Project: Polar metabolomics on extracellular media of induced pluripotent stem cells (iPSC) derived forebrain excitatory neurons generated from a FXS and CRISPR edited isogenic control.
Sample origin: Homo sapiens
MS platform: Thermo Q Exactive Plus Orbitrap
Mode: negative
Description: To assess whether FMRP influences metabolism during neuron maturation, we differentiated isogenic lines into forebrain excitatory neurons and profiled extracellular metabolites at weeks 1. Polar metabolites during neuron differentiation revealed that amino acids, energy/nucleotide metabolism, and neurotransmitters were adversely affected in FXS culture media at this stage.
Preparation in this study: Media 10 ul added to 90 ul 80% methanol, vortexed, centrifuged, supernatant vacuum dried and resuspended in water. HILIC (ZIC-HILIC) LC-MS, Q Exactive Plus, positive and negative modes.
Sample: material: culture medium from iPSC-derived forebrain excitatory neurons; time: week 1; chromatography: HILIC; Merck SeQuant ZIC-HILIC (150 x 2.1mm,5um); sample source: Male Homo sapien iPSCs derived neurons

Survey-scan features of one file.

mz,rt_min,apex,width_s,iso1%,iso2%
130.050,6.53,3.7e4,13,-,-
230.103,6.55,2.8e5,46,-,-
121.087,6.55,2.4e5,16,-,-
194.043,6.55,1.9e5,17,-,-
182.963,6.55,8.5e4,47,-,-
138.019,6.55,7.1e4,102,-,-
234.036,6.55,6.8e4,10,-,-
240.871,6.55,6.5e4,28,-,-
265.148,6.55,5.7e4,39,-,-
215.056,6.55,5.5e4,37,-,-
166.017,6.55,5.0e4,24,-,-
119.975,6.55,4.9e4,16,-,-
281.151,6.55,4.9e4,79,-,-
346.058,6.55,4.3e4,12,-,-
237.871,6.55,3.7e4,17,-,-
306.112,6.55,3.2e4,4,-,-
127.050,6.58,9.3e4,76,-,-
187.097,6.58,6.3e4,27,-,-
218.068,6.58,5.6e4,21,-,-
187.073,6.58,5.1e4,11,-,-
131.043,6.58,4.4e4,22,-,-
123.038,6.58,4.2e4,6,-,-
327.160,6.58,3.7e4,16,-,-
185.154,6.58,3.3e4,7,-,-
291.066,6.58,3.2e4,10,-,-
246.990,6.60,8.8e4,12,-,-
289.071,6.60,8.5e4,13,-,-
182.046,6.60,5.8e4,13,-,-
112.050,6.60,4.9e4,27,-,-
235.134,6.60,4.8e4,16,-,-
141.066,6.60,4.7e4,39,-,-
231.088,6.60,4.3e4,7,-,-
72.008,6.60,4.3e4,6,-,-
78.966,6.60,4.0e4,21,-,-
149.082,6.60,4.0e4,6,-,-
134.972,6.60,3.9e4,14,-,-
119.035,6.60,3.9e4,14,-,-
131.083,6.60,3.6e4,9,-,-
238.085,6.60,3.5e4,10,-,-
164.890,6.60,3.1e4,10,-,-
